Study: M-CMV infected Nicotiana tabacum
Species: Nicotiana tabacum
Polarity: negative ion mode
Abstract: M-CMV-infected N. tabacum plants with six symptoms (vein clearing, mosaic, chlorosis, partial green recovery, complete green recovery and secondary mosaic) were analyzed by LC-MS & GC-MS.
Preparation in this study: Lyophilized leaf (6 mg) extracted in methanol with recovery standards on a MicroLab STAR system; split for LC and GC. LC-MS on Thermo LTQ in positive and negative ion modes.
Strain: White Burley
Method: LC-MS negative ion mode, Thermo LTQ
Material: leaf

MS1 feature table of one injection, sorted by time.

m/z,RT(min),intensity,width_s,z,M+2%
215.1,3.04,1.2e3,3,-,-
191.0,3.04,1.1e3,8,-,-
397.2,3.04,1.1e3,6,1,25
441.1,3.04,9.5e2,3,-,-
375.3,3.04,8.1e2,3,-,-
287.2,3.04,6.3e2,3,-,-
821.2,3.05,9.9e2,2,1,-
482.3,3.05,6.7e2,3,-,-
204.2,3.05,5.5e2,3,-,-
84.2,3.05,5.1e2,12,-,-
357.3,3.06,1.8e3,3,-,-
836.6,3.06,1.6e3,2,-,-
485.2,3.07,3.9e3,4,-,-
685.0,3.07,5.6e2,5,-,-
413.1,3.08,4.2e3,3,1,-
372.2,3.08,2.6e3,3,-,-
551.3,3.08,2.5e3,3,-,-
396.1,3.08,1.6e3,2,-,-
388.2,3.08,1.3e3,3,-,-
700.6,3.08,7.9e2,3,-,-
325.1,3.08,5.8e2,4,-,-
472.1,3.08,4.9e2,4,-,-
716.4,3.08,3.5e3,2,1,-
404.3,3.08,1.9e3,4,-,-
343.0,3.08,1.7e3,3,-,-
349.1,3.08,1.3e3,4,-,-
725.3,3.08,7.7e2,4,-,-
407.2,3.08,7.6e2,6,1,-
420.7,3.08,7.1e2,5,-,-
450.2,3.08,6.9e2,4,-,-
478.1,3.08,6.2e2,4,-,-
587.2,3.08,5.4e2,7,-,-
851.6,3.08,5.0e2,4,-,-
445.3,3.09,2.2e3,3,1,-
421.3,3.09,8.4e2,2,-,-
447.3,3.09,8.0e2,4,-,-
724.2,3.09,7.8e2,3,-,-
594.2,3.09,7.0e2,3,-,-
423.4,3.09,5.9e2,2,-,-
730.4,3.09,5.2e2,5,-,-
178.2,3.10,1.0e3,10,-,-
319.5,3.10,5.3e2,10,-,-
224.1,3.11,5.7e2,9,-,-
488.3,3.11,5.0e2,5,-,-
479.2,3.12,1.4e3,3,-,-
251.0,3.12,1.2e3,4,-,-
837.5,3.12,9.2e2,3,-,-
481.1,3.13,1.1e3,2,-,-
505.4,3.13,5.4e2,12,-,-
869.4,3.13,3.5e3,3,1,-
225.1,3.13,3.1e3,3,-,-
214.1,3.13,2.6e3,3,-,-
207.0,3.13,2.2e3,7,-,-
450.2,3.13,1.6e3,3,-,-
409.2,3.13,1.1e3,3,1,-
433.3,3.13,1.0e3,6,-,-
853.3,3.13,9.5e2,6,1,-
449.2,3.13,9.2e2,5,-,-
192.2,3.13,8.0e2,10,-,-
453.3,3.13,7.5e2,5,-,-
523.3,3.13,6.7e2,5,-,-
507.4,3.13,6.4e2,2,-,-
339.1,3.13,5.2e2,11,-,-
430.2,3.14,1.8e3,3,-,-
448.5,3.14,8.8e2,3,-,-
553.0,3.14,5.0e2,10,1,-
86.2,3.15,1.1e3,9,-,-
366.3,3.15,8.9e2,3,-,-
423.0,3.15,7.9e2,3,-,-
369.2,3.15,6.5e2,3,-,-
365.3,3.15,5.8e2,6,-,-
630.2,3.16,1.8e3,2,-,-
335.2,3.16,1.6e3,2,-,-
361.3,3.16,1.3e3,3,-,-
631.5,3.16,8.6e2,2,-,-
480.2,3.16,7.4e2,6,-,-
425.2,3.16,6.7e2,4,-,-
462.5,3.16,6.2e2,9,-,-
429.1,3.17,1.9e3,3,-,-
673.3,3.17,1.9e3,2,1,25
768.2,3.17,1.7e3,3,-,-
316.0,3.17,1.4e3,3,-,-
999.7,3.17,1.4e3,2,-,-
435.3,3.17,1.2e3,2,-,-
572.5,3.17,1.2e3,3,-,-
751.4,3.17,1.0e3,4,-,-
291.0,3.17,1.0e3,5,-,-
644.1,3.17,8.5e2,2,1,-
287.3,3.17,8.5e2,2,-,-
422.2,3.17,7.7e2,2,-,-
300.2,3.17,6.8e2,2,-,-
507.1,3.17,4.4e3,2,1,-
754.1,3.17,4.4e3,2,1,-
511.1,3.17,3.7e3,4,1,-
752.1,3.17,3.2e3,2,-,-
287.9,3.17,3.1e3,2,-,-
996.9,3.17,2.5e3,2,1,-
305.0,3.17,2.3e3,2,1,-
280.1,3.17,2.0e3,2,-,-
773.7,3.17,1.8e3,2,-,-
756.1,3.17,1.7e3,3,1,24
278.0,3.17,1.6e3,3,-,-
770.1,3.17,1.6e3,2,1,-
772.0,3.17,1.4e3,2,1,-
766.1,3.17,1.4e3,2,-,-
529.1,3.17,1.3e3,3,-,-
775.8,3.17,1.2e3,2,-,-
307.0,3.17,1.2e3,3,-,-
716.4,3.17,1.2e3,5,1,-
289.2,3.17,1.1e3,3,-,-
939.4,3.17,1.0e3,2,1,-
750.1,3.17,1.0e3,2,-,-
526.4,3.17,9.6e2,2,-,-
525.1,3.17,9.3e2,4,-,-
302.1,3.17,9.2e2,2,-,-
423.8,3.17,8.0e2,4,-,-
521.2,3.17,7.9e2,5,-,-
391.1,3.17,7.4e2,9,1,-
301.2,3.17,6.6e2,3,-,-
515.1,3.17,5.8e2,8,-,-
390.2,3.17,5.5e2,10,-,-
593.2,3.17,5.2e2,3,-,-
774.1,3.18,1.2e3,5,-,-
428.1,3.18,1.1e3,3,-,-
527.1,3.18,1.0e3,3,-,-
470.9,3.18,8.9e2,5,-,-
342.0,3.18,8.8e2,2,-,-
709.4,3.18,8.5e2,2,-,-
424.3,3.18,7.7e2,4,-,-
314.2,3.18,7.3e2,8,-,-
420.2,3.18,6.7e2,3,-,-
426.8,3.18,5.1e2,4,-,-
228.2,3.19,3.7e3,2,-,-
227.2,3.19,3.1e3,2,-,-
382.2,3.19,2.1e3,3,-,-
445.1,3.19,2.1e3,2,-,-
381.4,3.19,1.7e3,4,-,-
418.2,3.19,1.4e3,3,-,-
543.3,3.19,1.4e3,2,1,-
317.2,3.19,1.1e3,4,-,-
693.4,3.19,7.2e2,2,-,-
396.1,3.19,6.0e2,8,-,-
442.4,3.19,5.4e2,3,-,-
340.0,3.19,5.3e2,2,-,-
545.4,3.20,8.1e2,6,-,-
310.2,3.20,5.7e2,3,-,-
405.3,3.20,1.1e3,4,-,-
321.2,3.20,1.0e3,2,-,-
597.2,3.20,8.9e2,4,-,-
465.3,3.20,8.3e2,6,-,-
456.8,3.20,6.0e2,3,-,-
275.3,3.21,1.8e3,2,-,-
313.2,3.21,1.0e3,4,-,-
686.3,3.21,6.5e2,3,1,-
467.3,3.22,1.9e3,2,1,25
684.4,3.22,1.8e3,3,1,-
237.1,3.22,1.7e3,3,-,-
416.3,3.22,7.9e2,3,-,-
398.1,3.22,7.6e2,4,-,-
333.2,3.22,7.5e2,4,-,-
399.1,3.23,1.8e3,3,1,-
983.3,3.23,7.6e2,3,1,-
423.3,3.23,7.1e2,5,1,-
238.2,3.23,5.4e2,3,-,-
596.0,3.23,5.2e2,3,-,-
348.9,3.24,1.9e3,2,-,-
315.1,3.24,1.6e3,3,-,-
657.4,3.24,1.4e3,2,1,24
721.5,3.24,9.4e2,2,-,-
742.4,3.24,8.4e2,2,-,-
855.3,3.24,8.0e2,4,-,-
981.2,3.24,5.8e2,2,1,-
737.7,3.24,5.6e2,6,-,-
579.2,3.24,5.1e2,7,-,-
571.1,3.25,3.0e3,4,1,-
557.2,3.25,1.9e3,3,1,-
573.2,3.25,1.5e3,5,1,-
720.5,3.25,1.1e3,3,-,-
447.4,3.25,9.2e2,3,-,-
484.4,3.25,6.2e2,10,-,-
451.2,3.26,3.5e3,3,1,-
413.2,3.26,1.4e3,3,-,-
357.0,3.26,8.9e2,5,1,-
445.4,3.26,6.4e2,5,-,-
464.4,3.26,5.3e2,12,-,-
731.1,3.26,4.2e3,2,1,11
350.2,3.26,2.4e3,3,-,-
871.4,3.26,2.3e3,5,1,18
585.2,3.26,1.1e3,2,1,-
404.1,3.26,9.8e2,3,-,-
373.1,3.26,9.5e2,9,-,-
178.2,3.26,9.2e2,15,-,-
299.1,3.27,1.5e3,3,-,-
670.3,3.27,7.0e2,5,-,-
509.9,3.27,5.4e2,2,-,-
364.2,3.28,6.0e2,9,-,-
347.2,3.28,5.7e2,3,-,-
334.3,3.28,5.5e2,6,-,-
578.5,3.28,5.4e2,6,-,-
475.3,3.30,1.8e3,4,-,-
96.2,3.30,1.0e3,6,-,-
209.0,3.30,8.9e2,4,-,-
272.4,3.30,7.9e2,8,-,-
425.3,3.30,6.5e2,4,-,-
577.4,3.30,6.4e2,6,-,-
414.2,3.30,5.2e2,4,-,-
518.9,3.31,2.1e3,2,1,-
250.3,3.31,1.8e3,9,-,-
211.1,3.31,1.4e3,55,-,-
371.2,3.31,1.0e3,4,-,-
339.2,3.31,9.4e2,2,-,-
457.4,3.31,6.6e2,3,-,-
575.2,3.31,5.6e2,19,-,-
381.2,3.31,2.8e3,2,-,-
805.3,3.31,2.5e3,3,1,18
521.1,3.31,1.7e3,2,1,-
429.2,3.31,1.5e3,3,-,-
455.3,3.31,8.9e2,3,1,-
493.3,3.31,6.3e2,4,-,-
421.2,3.31,5.4e2,4,-,-
401.1,3.32,2.2e3,3,1,-
279.2,3.32,1.5e3,10,-,-
379.2,3.32,9.4e2,5,-,-
524.2,3.32,6.1e2,7,-,-
476.3,3.34,1.0e3,4,-,-
86.1,3.34,9.5e2,15,-,-
379.6,3.34,5.6e2,5,-,-
174.1,3.34,5.1e2,20,-,-
415.3,3.35,4.7e3,2,1,-
700.5,3.35,2.3e3,2,1,19
215.0,3.35,1.0e3,6,-,-
477.3,3.35,8.9e2,3,-,-
720.3,3.35,7.2e2,2,-,-
259.0,3.35,6.3e2,10,-,-
437.0,3.35,6.1e2,3,-,-
465.2,3.36,9.8e2,4,1,-
208.2,3.36,4.4e3,2,-,-
480.1,3.36,1.3e3,3,1,-
265.2,3.36,1.1e3,3,-,-
441.4,3.36,1.1e3,4,1,-
869.4,3.36,5.9e2,4,1,-
434.7,3.36,5.4e2,4,-,-
520.4,3.36,5.2e2,3,-,-
197.0,3.37,1.9e3,5,-,-
559.4,3.37,1.4e3,3,1,25
258.6,3.37,8.3e2,8,-,-
285.2,3.37,8.1e2,8,-,-
295.2,3.37,6.1e2,13,-,-
322.2,3.37,5.0e2,5,-,-
431.1,3.38,2.8e3,2,1,-
447.4,3.38,2.0e3,2,1,-
206.9,3.38,1.6e3,44,-,-
314.1,3.38,6.3e2,3,-,-
170.1,3.39,1.8e3,41,-,-
686.3,3.39,1.6e3,5,-,-
593.4,3.39,7.0e2,3,1,-
372.4,3.39,6.7e2,18,-,-
430.5,3.39,6.6e2,17,-,-
359.2,3.39,5.5e2,11,-,-
439.2,3.40,1.6e3,5,1,-
90.0,3.40,1.6e3,4,-,-
240.1,3.40,9.4e2,3,-,-
356.4,3.40,6.7e2,6,-,-
736.3,3.40,6.4e2,4,-,-
381.2,3.41,1.6e3,2,1,-
156.1,3.41,8.2e2,37,-,-
300.2,3.41,7.3e2,6,-,-
366.4,3.41,5.6e2,13,-,-
273.0,3.41,5.5e2,5,-,-
469.3,3.41,5.0e2,5,-,-
111.2,3.41,1.8e3,6,-,-
474.4,3.41,1.0e3,3,-,-
226.1,3.41,8.2e2,2,-,-
488.4,3.42,2.1e3,7,-,-
819.2,3.42,2.1e3,3,1,-
953.4,3.42,5.9e2,6,-,-
979.3,3.42,5.4e2,4,-,-
648.5,3.42,5.0e2,5,-,-
264.3,3.43,1.2e3,4,-,-
243.0,3.44,3.9e3,3,-,-
245.0,3.44,3.6e3,3,-,-
263.2,3.44,9.6e2,3,-,-
569.0,3.44,7.6e2,6,1,-
490.4,3.44,6.1e2,3,-,-
921.0,3.44,5.8e2,5,-,-
364.3,3.44,5.7e2,5,-,-
422.3,3.44,5.0e2,6,-,-
532.7,3.45,1.4e3,5,-,-
535.0,3.45,7.0e2,4,-,-
569.3,3.45,6.6e2,4,1,-
548.5,3.45,5.6e2,6,-,-
837.3,3.46,4.7e3,3,1,16
453.5,3.46,2.7e3,3,-,-
343.2,3.46,2.6e3,4,-,-
518.2,3.46,2.5e3,3,-,-
709.3,3.46,2.1e3,5,1,24
911.1,3.46,1.4e3,2,-,-
491.1,3.46,1.3e3,5,1,-
520.3,3.46,1.2e3,2,1,-
457.3,3.46,1.1e3,3,-,-
307.2,3.46,1.0e3,3,-,-
493.1,3.46,8.1e2,3,-,-
557.2,3.46,6.7e2,3,-,-
523.4,3.46,5.5e2,4,-,-
659.4,3.46,5.3e2,15,-,-
696.2,3.46,5.1e2,4,-,-
389.4,3.46,5.0e2,5,-,-
221.0,3.46,4.1e3,3,1,-
402.2,3.46,2.7e3,2,-,-
775.4,3.46,2.1e3,2,1,21
404.1,3.46,2.0e3,4,-,-
317.3,3.46,1.6e3,2,-,-
539.0,3.46,1.6e3,3,-,-
852.4,3.46,8.3e2,2,-,-
314.3,3.46,6.4e2,18,-,-
517.3,3.46,6.3e2,6,-,-
718.9,3.46,5.9e2,7,-,-
552.6,3.46,5.3e2,8,-,-
249.1,3.47,2.5e3,3,-,-
252.1,3.47,2.1e3,3,-,-
454.1,3.47,1.6e3,3,-,-
410.4,3.47,9.6e2,4,-,-
803.4,3.47,9.1e2,3,1,-
700.4,3.47,9.1e2,3,1,-
385.2,3.47,8.3e2,3,-,-
954.2,3.47,7.6e2,4,-,-
719.3,3.47,5.5e2,4,-,-
360.6,3.47,5.4e2,3,-,-
466.6,3.47,4.9e2,5,-,-
142.2,3.48,3.6e3,3,-,-
315.1,3.48,1.5e3,3,1,-
141.1,3.48,1.4e3,48,-,-
417.2,3.48,1.3e3,2,-,-
514.4,3.48,1.1e3,4,-,-
387.2,3.48,9.0e2,6,-,-
426.4,3.48,5.9e2,11,-,-
407.2,3.48,5.4e2,10,-,-
303.2,3.48,5.2e2,4,-,-
519.2,3.49,1.7e3,3,-,-
251.0,3.49,1.7e3,4,-,-
231.1,3.49,1.3e3,45,-,-
691.4,3.49,5.4e2,8,-,-
714.7,3.49,5.1e2,15,-,-
693.4,3.49,5.0e2,5,-,-
615.4,3.49,4.9e2,9,-,-
444.2,3.50,7.9e2,4,-,-
661.3,3.50,6.7e2,4,1,-
337.2,3.50,5.0e2,13,-,-
601.0,3.51,1.4e3,3,1,-
305.2,3.51,7.2e2,3,-,-
468.4,3.51,5.5e2,8,-,-
393.3,3.51,7.2e2,8,-,-
587.2,3.51,6.5e2,3,-,-
666.2,3.51,5.8e2,7,-,-
258.4,3.51,5.2e2,12,-,-
365.2,3.51,5.2e2,15,-,-
684.4,3.52,2.1e3,2,1,-
549.3,3.52,1.8e3,4,1,-
272.6,3.52,8.3e2,7,-,-
505.4,3.52,6.0e2,6,-,-
275.0,3.52,5.4e2,15,-,-
154.1,3.53,1.7e3,3,-,-
96.1,3.53,1.4e3,14,-,-
442.3,3.53,1.3e3,2,-,-
343.2,3.54,4.1e3,2,1,-
449.3,3.54,1.7e3,3,-,-
330.3,3.54,7.4e2,3,-,-
334.4,3.54,5.1e2,7,-,-
884.2,3.55,2.5e3,2,1,20
237.0,3.55,1.0e3,12,-,-
355.1,3.55,8.5e2,9,-,-
429.2,3.55,7.6e2,9,-,-
649.5,3.55,5.1e2,3,1,-
239.0,3.56,2.7e3,4,-,-
195.1,3.56,1.5e3,3,-,-
160.2,3.56,1.0e3,29,-,-
388.8,3.56,6.5e2,4,-,-
241.1,3.56,2.3e3,5,-,-
369.2,3.56,1.1e3,3,-,-
617.5,3.56,5.8e2,4,-,-
325.2,3.56,5.5e2,18,-,-
623.3,3.56,4.9e2,5,-,-
573.4,3.57,3.5e3,3,-,-
286.1,3.57,1.8e3,4,-,-
341.2,3.57,1.0e3,6,-,-
731.2,3.57,8.5e2,3,1,-
603.2,3.57,7.4e2,7,-,-
435.3,3.57,7.0e2,3,-,-
585.0,3.57,6.6e2,9,-,-
615.5,3.57,5.8e2,8,-,-
595.3,3.57,5.6e2,6,-,-
822.3,3.57,5.4e2,3,-,-
439.2,3.57,5.2e2,9,-,-
604.4,3.57,5.2e2,9,-,-
512.5,3.57,5.1e2,6,-,-
189.1,3.58,3.6e3,2,1,-
215.1,3.58,2.6e3,2,-,-
169.0,3.58,2.1e3,3,-,-
507.4,3.58,1.8e3,2,1,-
522.4,3.58,6.5e2,8,-,-
